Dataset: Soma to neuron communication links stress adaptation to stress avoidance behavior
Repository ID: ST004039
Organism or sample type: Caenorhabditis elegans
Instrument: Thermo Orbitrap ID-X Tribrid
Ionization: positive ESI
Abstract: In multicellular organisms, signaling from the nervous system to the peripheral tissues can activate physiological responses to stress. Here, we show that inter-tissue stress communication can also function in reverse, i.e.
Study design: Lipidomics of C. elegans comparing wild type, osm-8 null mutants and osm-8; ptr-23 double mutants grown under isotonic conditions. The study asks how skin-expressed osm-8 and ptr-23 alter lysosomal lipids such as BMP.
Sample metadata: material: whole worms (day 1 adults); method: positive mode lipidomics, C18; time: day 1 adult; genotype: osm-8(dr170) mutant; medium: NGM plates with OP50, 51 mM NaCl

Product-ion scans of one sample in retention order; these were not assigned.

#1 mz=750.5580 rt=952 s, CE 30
| m/z | rel. int. |
|---|---|
| 88.112 | 100 |
| 220.109 | 5 |
| 374.744 | 5 |
| 679.269 | 5 |

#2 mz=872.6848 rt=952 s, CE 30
| m/z | rel. int. |
|---|---|
| 184.073 | 100 |
| 814.628 | 8 |

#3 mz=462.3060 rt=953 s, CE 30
| m/z | rel. int. |
|---|---|
| 88.112 | 100 |
| 102.128 | 38 |
| 125.099 | 34 |
| 190.102 | 35 |
| 199.095 | 31 |
| 205.112 | 36 |
| 394.220 | 35 |

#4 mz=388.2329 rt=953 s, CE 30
| m/z | rel. int. |
|---|---|
| 59.060 | 33 |
| 88.112 | 100 |
| 102.128 | 25 |
| 257.857 | 23 |

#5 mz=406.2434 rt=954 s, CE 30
| m/z | rel. int. |
|---|---|
| 59.395 | 82 |
| 78.173 | 75 |
| 88.112 | 100 |
| 179.760 | 85 |

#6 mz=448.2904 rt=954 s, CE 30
| m/z | rel. int. |
|---|---|
| 59.060 | 31 |
| 73.006 | 26 |
| 88.112 | 100 |
| 232.120 | 22 |

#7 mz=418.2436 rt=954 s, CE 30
| m/z | rel. int. |
|---|---|
| 51.086 | 83 |
| 77.108 | 73 |
| 88.112 | 100 |
| 203.486 | 89 |

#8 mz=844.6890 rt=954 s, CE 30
| m/z | rel. int. |
|---|---|
| 90.071 | 8 |
| 130.151 | 7 |
| 145.809 | 7 |
| 184.073 | 100 |
| 200.782 | 7 |
| 337.119 | 9 |
| 777.003 | 9 |
| 784.235 | 8 |
| 786.626 | 10 |

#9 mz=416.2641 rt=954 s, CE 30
| m/z | rel. int. |
|---|---|
| 73.797 | 48 |
| 75.502 | 50 |
| 75.623 | 42 |
| 88.112 | 100 |
| 113.211 | 45 |
| 140.632 | 46 |

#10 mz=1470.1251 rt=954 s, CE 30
| m/z | rel. int. |
|---|---|
| 168.782 | 71 |
| 344.135 | 100 |
| 1198.660 | 96 |

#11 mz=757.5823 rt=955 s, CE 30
| m/z | rel. int. |
|---|---|
| 90.990 | 41 |
| 97.101 | 49 |
| 184.074 | 95 |
| 208.259 | 44 |
| 263.230 | 39 |
| 364.293 | 100 |
| 365.296 | 60 |

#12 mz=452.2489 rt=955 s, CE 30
| m/z | rel. int. |
|---|---|
| 66.072 | 51 |
| 89.059 | 100 |
| 133.087 | 86 |
| 161.063 | 56 |
| 191.212 | 59 |
| 239.149 | 56 |

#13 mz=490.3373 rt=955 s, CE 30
| m/z | rel. int. |
|---|---|
| 88.112 | 100 |
| 98.941 | 38 |
| 123.078 | 40 |
| 199.035 | 38 |
| 254.251 | 43 |

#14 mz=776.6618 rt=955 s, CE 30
| m/z | rel. int. |
|---|---|
| 184.073 | 100 |
| 185.077 | 14 |
| 186.078 | 8 |

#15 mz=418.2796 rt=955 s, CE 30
| m/z | rel. int. |
|---|---|
| 74.096 | 57 |
| 84.917 | 49 |
| 88.112 | 100 |
| 102.127 | 58 |
| 199.819 | 51 |
| 279.915 | 55 |
| 327.145 | 53 |

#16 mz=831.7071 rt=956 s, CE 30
| m/z | rel. int. |
|---|---|
| 102.127 | 14 |
| 184.073 | 100 |
| 333.296 | 8 |
| 459.382 | 7 |
| 520.268 | 8 |
| 628.514 | 8 |

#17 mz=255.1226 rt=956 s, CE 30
| m/z | rel. int. |
|---|---|
| 125.838 | 100 |
| 196.881 | 91 |

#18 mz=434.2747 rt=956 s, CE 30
| m/z | rel. int. |
|---|---|
| 74.096 | 47 |
| 88.112 | 100 |
| 131.010 | 43 |
| 149.023 | 56 |
| 153.935 | 47 |

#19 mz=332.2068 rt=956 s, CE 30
| m/z | rel. int. |
|---|---|
| 55.813 | 93 |
| 72.979 | 87 |
| 122.951 | 90 |
| 140.406 | 94 |
| 148.253 | 100 |
| 257.489 | 95 |
| 270.182 | 87 |

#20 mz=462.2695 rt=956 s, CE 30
| m/z | rel. int. |
|---|---|
| 52.010 | 49 |
| 59.060 | 47 |
| 88.112 | 100 |
| 95.032 | 42 |
| 102.128 | 43 |
| 110.871 | 44 |
| 128.050 | 42 |
| 142.137 | 44 |
| 160.871 | 43 |
| 194.147 | 44 |
| 218.750 | 44 |
| 223.046 | 40 |
| 223.816 | 39 |
| 230.927 | 42 |
| 278.343 | 46 |
| 292.355 | 40 |
| 294.369 | 45 |
| 334.318 | 44 |
| 354.291 | 43 |
| 368.752 | 43 |
| 392.992 | 40 |
| 450.095 | 43 |

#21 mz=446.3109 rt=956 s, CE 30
| m/z | rel. int. |
|---|---|
| 82.031 | 26 |
| 88.112 | 100 |
| 102.127 | 42 |
| 238.030 | 22 |

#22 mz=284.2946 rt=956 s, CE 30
| m/z | rel. int. |
|---|---|
| 77.201 | 25 |
| 143.584 | 28 |
| 198.634 | 27 |
| 284.294 | 100 |

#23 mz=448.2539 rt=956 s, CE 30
| m/z | rel. int. |
|---|---|
| 58.450 | 24 |
| 69.300 | 20 |
| 72.158 | 24 |
| 88.112 | 100 |
| 95.460 | 28 |
| 106.376 | 21 |
| 245.908 | 21 |

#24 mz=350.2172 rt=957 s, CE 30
| m/z | rel. int. |
|---|---|
| 58.105 | 92 |
| 68.232 | 88 |
| 94.169 | 92 |
| 105.865 | 100 |
| 112.205 | 83 |

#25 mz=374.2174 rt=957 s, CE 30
| m/z | rel. int. |
|---|---|
| 61.977 | 45 |
| 74.096 | 59 |
| 88.112 | 100 |
| 300.286 | 47 |

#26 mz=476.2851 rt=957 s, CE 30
| m/z | rel. int. |
|---|---|
| 59.060 | 100 |
| 66.002 | 72 |
| 88.112 | 97 |
| 98.910 | 62 |
| 182.795 | 61 |
| 186.798 | 79 |
| 401.955 | 68 |

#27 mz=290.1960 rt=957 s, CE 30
| m/z | rel. int. |
|---|---|
| 50.616 | 45 |
| 56.806 | 45 |
| 61.658 | 43 |
| 73.629 | 37 |
| 78.665 | 41 |
| 113.060 | 38 |
| 169.086 | 100 |
| 231.532 | 39 |

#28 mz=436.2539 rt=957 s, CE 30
| m/z | rel. int. |
|---|---|
| 53.041 | 7 |
| 57.070 | 9 |
| 149.023 | 100 |
| 167.034 | 22 |

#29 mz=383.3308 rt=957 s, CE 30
| m/z | rel. int. |
|---|---|
| 88.112 | 25 |
| 171.839 | 16 |
| 199.893 | 16 |
| 383.333 | 100 |

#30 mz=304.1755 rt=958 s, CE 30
| m/z | rel. int. |
|---|---|
| 52.068 | 91 |
| 58.194 | 93 |
| 83.357 | 88 |
| 84.912 | 87 |
| 179.437 | 88 |
| 264.645 | 100 |
